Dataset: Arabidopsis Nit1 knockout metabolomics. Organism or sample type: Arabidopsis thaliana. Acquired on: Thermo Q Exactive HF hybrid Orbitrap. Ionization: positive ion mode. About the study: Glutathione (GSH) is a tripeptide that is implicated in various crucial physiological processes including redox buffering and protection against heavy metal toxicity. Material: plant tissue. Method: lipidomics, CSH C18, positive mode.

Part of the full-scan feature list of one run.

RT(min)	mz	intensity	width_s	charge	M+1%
0.06	149.0235	2.6e6	2	-	-
0.22	149.0235	3.0e6	10	-	-
0.27	149.0235	2.7e6	5	-	-
0.37	380.0797	1.1e6	2	-	-
0.38	741.2245	4.3e6	1	1	36
0.38	365.1055	4.2e6	1	-	-
0.38	358.0989	3.6e6	1	-	-
0.38	611.1609	3.5e6	1	-	-
0.38	149.0235	3.4e6	5	-	-
0.38	237.0692	3.3e6	1	-	-
0.38	160.0757	3.2e6	1	-	-
0.38	212.0588	2.7e6	1	-	-
0.38	400.1458	2.6e6	2	-	-
0.38	207.0590	2.5e6	1	-	-
0.38	236.1677	1.8e6	2	-	-
0.38	202.1260	1.5e6	1	-	-
0.38	287.0554	9.6e5	2	-	-
0.38	228.1067	5.1e5	1	-	-
0.39	198.0596	5.3e6	2	-	-
0.39	433.1130	3.2e6	2	1	23
0.39	299.1163	1.8e6	1	-	-
0.39	268.1042	1.5e6	2	-	-
0.39	373.1284	1.5e6	1	-	-
0.39	570.2190	1.2e6	2	1	25
0.39	180.0690	1.2e6	2	-	-
0.39	175.1078	9.7e5	1	-	-
0.39	137.0632	9.7e5	1	-	-
0.39	320.1342	8.6e5	1	-	-
0.39	398.1673	8.6e5	2	-	-
0.39	175.0391	7.0e5	2	-	-
0.39	160.0969	6.7e5	1	-	-
0.39	138.0551	6.3e5	1	-	-
0.39	145.0496	6.2e5	1	-	-
0.39	325.1133	6.1e5	2	-	-
0.39	600.2291	5.6e5	1	-	-
0.39	134.0812	5.5e5	2	-	-
0.39	224.0768	5.4e5	2	-	-
0.39	185.0325	4.6e6	1	-	-
0.39	379.0428	4.3e6	2	1	15
0.39	337.0720	4.0e6	1	1	9
0.39	358.1126	3.5e6	1	1	12
0.39	136.0792	3.2e6	2	-	-
0.39	332.1342	3.0e6	1	-	-
0.39	218.0460	3.0e6	1	-	-
0.39	219.0268	2.6e6	1	-	-
0.39	180.0867	2.6e6	1	-	-
0.39	302.1349	2.5e6	1	-	-
0.39	303.0843	2.4e6	2	1	14
0.39	808.3032	2.3e6	2	1	50
0.39	360.1654	2.3e6	2	1	28
0.39	813.2589	2.1e6	1	-	-
0.39	158.0813	1.9e6	1	-	-
0.39	136.0619	1.7e6	1	-	-
0.39	313.0322	1.6e6	2	-	-
0.39	263.0166	1.5e6	1	-	-
0.39	535.1814	1.3e6	2	-	-
0.39	307.0791	1.2e6	1	-	-
0.39	193.1259	1.2e6	2	-	-
0.39	282.1549	1.2e6	3	-	-
0.39	387.1288	9.8e5	2	-	-
0.39	164.0741	9.4e5	3	-	-
0.39	373.0796	9.2e5	2	-	-
0.39	538.2294	9.0e5	3	-	-
0.39	365.0664	8.9e5	1	-	-
0.39	339.0845	8.5e5	2	-	-
0.39	163.0755	7.7e5	2	-	-
0.39	169.0586	7.3e5	1	-	-
0.39	592.1522	7.1e5	1	-	-
0.39	621.1594	7.0e5	1	-	-
0.39	236.1138	6.8e5	1	-	-
0.39	363.0685	6.7e5	1	-	-
0.39	437.0783	6.7e5	2	-	-
0.39	162.0550	6.7e5	3	-	-
0.39	601.1540	6.5e5	2	-	-
0.39	365.1208	6.1e5	2	-	-
0.39	337.1606	5.8e5	2	-	-
0.39	214.0596	5.5e5	2	-	-
0.39	779.1803	5.3e5	1	-	-
0.39	487.1926	5.2e5	3	-	-
0.40	381.0950	5.4e6	2	1	17
0.40	143.0817	4.7e6	2	1	8
0.40	261.1560	3.2e6	2	1	14
0.40	617.1267	2.7e6	2	1	29
0.40	341.8181	1.9e6	1	-	-
0.40	338.0640	1.6e6	2	1	32
0.40	291.0843	1.5e6	3	-	-
0.40	254.1613	1.3e6	3	-	-
0.40	364.0831	1.3e6	2	-	-
0.40	121.0649	1.3e6	3	-	-
0.40	325.8440	1.3e6	2	-	-
0.40	146.0924	1.2e6	2	-	-
0.40	615.1691	9.9e5	1	-	-
0.40	138.0915	8.8e5	3	-	-
0.40	242.8646	7.7e5	1	-	-
0.40	540.2448	7.3e5	2	-	-
0.40	335.1106	5.2e5	4	-	-
0.40	799.2207	5.1e5	1	-	-
0.40	327.0480	5.0e5	1	-	-
0.41	252.0457	5.1e6	2	-	-
0.41	317.1152	5.0e6	3	1	18
0.41	223.8762	4.9e6	1	-	-
0.41	240.8663	3.8e6	2	-	-
0.41	271.9757	3.6e6	1	-	-
0.41	192.1419	2.2e6	3	-	-
0.41	291.8637	2.1e6	1	-	-
0.41	222.9884	2.1e6	2	-	-
0.41	141.9130	1.7e6	1	-	-
0.41	296.0662	1.7e6	2	-	-
0.41	324.8278	1.7e6	1	-	-
0.41	416.9988	1.6e6	1	-	-
0.41	393.1346	1.5e6	3	-	-
0.41	538.1328	1.2e6	1	-	-
0.41	174.0351	1.1e6	1	-	-
0.41	526.0364	1.1e6	1	-	-
0.41	408.7890	1.1e6	1	-	-
0.41	558.2814	1.1e6	2	-	-
0.41	362.0639	9.3e5	2	-	-
0.41	372.9274	8.4e5	3	-	-
0.41	463.0405	8.2e5	1	-	-
0.41	256.0018	7.7e5	1	-	-
0.41	559.1584	7.7e5	3	-	-
0.41	561.1751	6.1e5	2	-	-
0.41	201.0890	5.3e5	2	-	-
0.41	159.1242	5.2e5	1	-	-
0.41	274.8735	5.6e6	1	-	-
0.41	307.8376	3.2e6	1	-	-
0.41	145.1449	3.2e6	1	-	-
0.41	292.8454	2.5e6	1	3	55
0.41	122.9246	2.4e6	1	-	-
0.41	132.1263	2.3e6	2	-	-
0.41	202.0300	1.9e6	2	-	-
0.41	173.1398	1.6e6	2	-	-
0.41	391.7990	1.6e6	1	-	-
0.41	150.0776	1.5e6	2	-	-
0.41	509.0463	1.5e6	1	-	-
0.41	156.0422	1.3e6	1	-	-
0.41	307.1768	1.3e6	2	-	-
0.41	236.9050	1.2e6	1	-	-
0.41	241.1548	8.3e5	2	-	-
0.41	291.1816	7.6e5	2	-	-
0.41	134.1176	7.4e5	1	-	-
0.41	208.9727	7.1e5	1	-	-
0.41	248.2081	6.9e5	2	-	-
0.41	230.0978	6.4e5	1	-	-
0.42	188.1759	2.7e6	2	1	12
0.42	179.1180	1.8e6	2	-	-
0.42	151.0354	1.8e6	3	-	-
0.42	233.0788	1.7e6	2	-	-
0.42	233.1321	1.2e6	2	-	-
0.42	132.1020	1.2e6	3	-	-
0.42	189.1599	1.0e6	2	-	-
0.42	160.1082	7.4e5	2	-	-
0.43	147.0475	3.9e6	3	-	-
0.43	198.0351	3.8e6	2	-	-
0.43	170.0038	3.7e6	2	-	-
0.43	203.0141	3.0e6	3	-	-
0.43	166.0864	2.5e6	4	-	-
0.43	165.0582	2.5e6	3	-	-
0.43	175.1191	2.1e6	4	-	-
0.43	189.0525	2.0e6	2	-	-
0.43	195.1229	1.6e6	3	-	-
0.43	168.0455	1.5e6	2	-	-
0.43	170.0663	1.3e6	2	-	-
0.43	132.0809	1.1e6	2	-	-
0.43	139.0503	9.1e5	2	-	-
0.43	161.1075	8.3e5	3	-	-
0.43	170.0813	7.0e5	2	-	-
0.43	240.1960	5.4e5	2	-	-
0.43	132.0478	2.3e6	2	-	-
0.43	147.0631	1.4e6	3	-	-
0.43	299.0529	1.3e6	3	-	-
0.43	305.0999	8.2e5	4	-	-
0.43	245.0060	7.7e5	3	-	-
0.43	245.1685	6.6e5	2	-	-
0.43	151.0966	6.3e5	2	-	-
0.43	123.0554	5.3e5	2	-	-
0.44	277.0323	4.2e6	2	-	-
0.44	191.1214	4.0e6	2	1	9
0.44	131.1623	1.2e6	1	-	-
0.44	214.1019	9.4e5	2	-	-
0.44	200.0739	8.3e5	2	-	-
0.44	239.1491	5.8e5	2	-	-
0.45	173.0576	7.8e5	2	-	-
0.45	226.0663	7.7e5	1	-	-
0.45	432.1867	6.6e5	2	-	-
0.45	409.1625	5.2e6	2	1	22
0.45	829.2324	4.4e6	3	1	51
0.45	404.2281	4.2e6	2	1	20
0.45	808.3031	3.6e6	3	1	41
0.45	239.0915	3.2e6	2	-	-
0.45	174.0949	3.0e6	2	-	-
0.45	221.1209	2.9e6	2	-	-
0.45	191.1431	2.9e6	2	-	-
0.45	259.0482	2.8e6	2	-	-
0.45	221.0922	2.6e6	2	-	-
0.45	209.1538	2.3e6	2	-	-
0.45	404.1918	2.2e6	2	-	-
0.45	387.2015	2.1e6	2	1	21
0.45	225.1486	2.1e6	2	-	-
0.45	610.2136	2.1e6	2	-	-
0.45	386.1579	1.9e6	2	-	-
0.45	371.2067	1.9e6	2	-	-
0.45	210.0620	1.9e6	2	-	-
0.45	561.3055	1.9e6	2	-	-
0.45	535.1814	1.8e6	2	1	26
0.45	345.1314	1.8e6	1	-	-
0.45	192.0656	1.7e6	2	-	-
0.45	133.1012	1.7e6	2	-	-
0.45	348.2020	1.7e6	2	-	-
0.45	306.0973	1.6e6	2	-	-
0.45	335.1604	1.5e6	2	-	-
0.45	257.1020	1.4e6	2	-	-
0.45	439.1365	1.4e6	2	-	-
0.45	323.0531	1.3e6	3	-	-
0.45	351.1553	1.3e6	3	-	-
0.45	302.1236	1.3e6	2	-	-
0.45	144.1748	1.3e6	2	-	-
0.45	392.0746	1.3e6	3	-	-
0.45	406.2077	1.2e6	2	-	-
0.45	267.1108	1.2e6	2	-	-
0.45	319.1154	1.2e6	2	-	-
0.45	298.0971	1.2e6	2	-	-
0.45	230.1392	1.1e6	2	-	-
0.45	427.1732	9.6e5	2	-	-
0.45	416.2643	9.2e5	2	-	-
0.45	387.1419	9.0e5	2	-	-
0.45	301.1050	8.9e5	2	-	-
0.45	218.1212	8.9e5	2	-	-
0.45	147.0443	8.6e5	4	-	-
0.45	538.1330	8.2e5	2	-	-
0.45	195.0623	8.1e5	2	-	-
0.45	423.1416	8.1e5	2	-	-
0.45	323.2582	8.0e5	1	-	-
0.45	189.1276	8.0e5	2	-	-
0.45	371.1467	7.9e5	2	-	-
0.45	233.1685	7.7e5	2	-	-
0.45	259.0767	7.5e5	1	-	-
0.45	380.1919	7.5e5	1	-	-
0.45	517.1706	7.4e5	2	-	-
0.45	638.2447	7.3e5	1	-	-
0.45	180.0690	7.2e5	2	-	-
0.45	593.1852	6.9e5	1	-	-
0.45	137.0598	6.9e5	1	-	-
0.45	437.1211	6.9e5	1	-	-
0.45	246.1702	6.9e5	2	-	-
0.45	135.1169	6.7e5	1	-	-
0.45	213.0905	6.7e5	3	-	-
0.45	239.0683	6.7e5	2	-	-
0.45	210.0892	6.4e5	1	-	-
0.45	165.0911	6.4e5	2	-	-
0.45	427.1367	6.2e5	1	-	-
0.45	264.1807	5.9e5	2	-	-
0.45	245.1385	5.6e5	1	-	-
0.45	406.2433	5.6e5	2	-	-
0.45	149.0963	5.5e5	2	-	-
0.45	151.0755	5.5e5	1	-	-
0.45	323.0897	5.5e5	2	-	-
0.45	389.1576	5.5e5	2	-	-
0.45	182.0813	5.3e5	1	-	-
0.45	418.2077	5.3e5	1	-	-
0.45	189.0946	5.1e5	1	-	-
0.46	559.2885	4.3e6	2	1	36
0.46	517.2034	3.5e6	2	1	26
0.46	172.1333	2.6e6	2	-	-
0.46	323.1240	2.2e6	2	1	17
0.46	203.1101	1.7e6	2	-	-
0.46	409.1831	1.5e6	2	-	-
0.46	183.1017	1.4e6	2	-	-
0.46	361.1969	1.3e6	2	-	-
0.46	432.2594	1.3e6	2	-	-
0.46	137.0962	1.2e6	2	-	-
0.46	285.1101	9.9e5	3	-	-
0.46	241.0840	9.8e5	2	-	-
0.46	191.1102	9.3e5	1	-	-
0.46	191.0816	8.5e5	2	-	-
0.46	170.1178	8.1e5	2	-	-
0.46	383.1793	7.2e5	2	-	-
0.46	557.2724	6.7e5	1	-	-
0.46	221.1537	6.3e5	2	-	-
0.46	302.1600	6.1e5	2	-	-
0.46	177.1026	5.6e5	2	-	-
0.46	180.1019	5.3e5	3	-	-
0.46	218.1388	5.3e5	1	-	-
0.46	615.1687	5.0e5	2	-	-
0.46	133.0761	3.2e6	2	-	-
0.46	235.1806	1.8e6	2	-	-
0.46	813.2587	1.3e6	2	-	-
0.46	543.3149	1.0e6	2	-	-
0.46	265.1043	6.2e5	2	-	-
0.46	201.1422	5.7e5	1	-	-
0.47	240.0820	3.2e6	2	-	-
0.47	381.1658	2.8e6	2	1	29
0.47	247.1840	2.8e6	2	-	-
0.47	200.0177	2.4e6	2	-	-
0.47	353.1346	2.3e6	2	-	-
0.47	144.0479	1.8e6	2	-	-
0.47	182.0272	1.7e6	2	-	-
0.47	258.1339	1.3e6	2	-	-
0.47	198.1490	1.1e6	3	-	-
0.47	265.1409	1.0e6	2	-	-
0.47	138.1279	1.0e6	1	-	-
0.47	217.9879	9.6e5	2	-	-
0.47	289.2310	9.6e5	2	-	-
0.47	167.1068	8.7e5	4	-	-
0.47	224.1080	8.5e5	1	-	-
0.47	279.0631	8.0e5	1	-	-
0.48	200.1283	4.8e6	1	-	-
0.48	199.1443	3.8e6	2	-	-
0.48	147.0918	1.7e6	2	-	-
0.48	205.0976	1.7e6	2	-	-
0.48	150.0949	5.5e5	1	-	-
0.48	180.9533	5.4e5	1	-	-
0.48	212.1648	4.1e6	1	-	-
0.48	242.1753	3.8e6	2	1	14
0.48	230.1753	2.9e6	2	-	-
0.48	236.1131	2.7e6	2	-	-
0.48	212.0919	2.7e6	2	-	-
0.48	149.1175	2.4e6	1	-	-
0.48	239.1281	2.2e6	2	-	-
0.48	179.1067	1.4e6	2	-	-
0.48	230.0073	1.4e6	2	-	-
0.48	284.1859	1.2e6	2	-	-
0.48	133.0683	1.0e6	1	-	-
0.48	251.1856	9.7e5	1	-	-
0.48	256.1549	9.4e5	2	-	-
0.48	159.0653	8.7e5	1	-	-
0.48	277.0840	8.3e5	2	-	-
0.48	396.2233	7.9e5	1	-	-
0.48	268.1312	7.5e5	1	-	-
0.48	274.1286	4.9e5	2	-	-
0.49	209.2015	3.7e6	2	-	-
0.49	128.0530	3.4e6	2	-	-
0.49	217.1073	2.2e6	2	-	-
0.49	184.1335	2.0e6	2	-	-
0.49	193.0505	1.6e6	2	-	-
0.49	275.2333	9.1e5	2	-	-
0.49	214.1441	5.8e5	3	-	-
0.49	200.1647	1.9e6	2	-	-
0.49	261.2539	1.8e6	1	-	-
0.49	254.1520	1.4e6	2	-	-
0.49	181.1336	8.6e5	2	-	-
0.49	181.1589	6.8e5	2	-	-
0.49	238.1782	6.4e5	1	-	-
0.49	144.9823	5.3e5	8	-	-
0.50	183.0783	1.5e6	1	-	-
0.50	181.1224	1.5e6	4	1	16
0.50	168.1021	1.2e6	2	-	-
0.51	163.1330	4.7e6	2	1	9
0.51	207.1593	2.8e6	2	-	-
0.51	282.1469	2.8e6	2	1	17
0.51	266.1729	2.1e6	2	-	-
0.51	251.1249	1.4e6	2	-	-
0.51	213.1602	1.3e6	2	-	-
0.51	211.1332	8.7e5	3	1	16
0.51	154.1228	7.6e5	2	-	-
0.51	224.1859	6.6e5	2	-	-
0.51	180.1749	5.0e5	3	-	-
0.52	227.1280	1.9e6	2	1	12
0.52	214.1798	1.8e6	3	1	18
0.52	246.1702	1.1e6	2	-	-
0.52	180.1596	6.3e5	2	-	-
0.52	215.1390	1.9e6	2	-	-
0.52	243.2070	1.3e6	2	-	-
0.52	275.2695	1.0e6	2	-	-
0.52	264.2326	1.0e6	1	-	-
0.52	302.2328	6.6e5	2	-	-
0.52	195.1019	5.4e5	2	-	-
0.52	268.1677	5.0e5	1	-	-
0.53	516.0222	3.3e6	2	1	13
0.53	514.0251	2.5e6	2	1	12
0.53	508.9203	1.2e6	2	-	-
0.53	492.9459	1.0e6	2	-	-
0.53	474.9582	1.0e6	2	-	-
0.53	237.1486	8.3e5	3	1	10
0.53	506.9230	8.3e5	2	-	-
0.53	257.1287	8.3e5	2	-	-
0.53	490.9490	7.6e5	2	-	-
0.53	487.9910	5.9e5	2	-	-
0.53	551.2833	5.3e5	2	-	-
0.53	349.2376	5.1e5	1	-	-
0.53	567.2568	5.0e5	1	-	-
0.54	225.1963	5.4e6	2	1	18
0.54	265.1405	4.3e6	2	1	11
0.54	270.2542	1.1e6	2	-	-
0.54	130.0653	9.0e5	2	-	-
0.54	258.0388	7.8e5	2	-	-
0.54	156.0843	7.6e5	2	-	-
0.54	214.0802	7.0e5	5	-	-
0.54	307.1878	6.9e5	2	1	16
0.54	223.1331	6.6e5	2	-	-
0.54	242.0646	5.2e5	2	-	-
0.54	242.2845	6.0e5	2	-	-
0.54	258.2067	5.5e5	2	-	-
0.55	665.4058	2.6e6	3	1	37
0.55	654.9701	8.3e5	2	-	-
0.55	671.9970	7.3e5	2	-	-
0.55	256.1699	6.1e5	2	-	-
0.55	656.9675	6.0e5	1	-	-
0.55	669.9998	5.4e5	1	-	-
0.55	673.9943	5.2e5	1	-	-
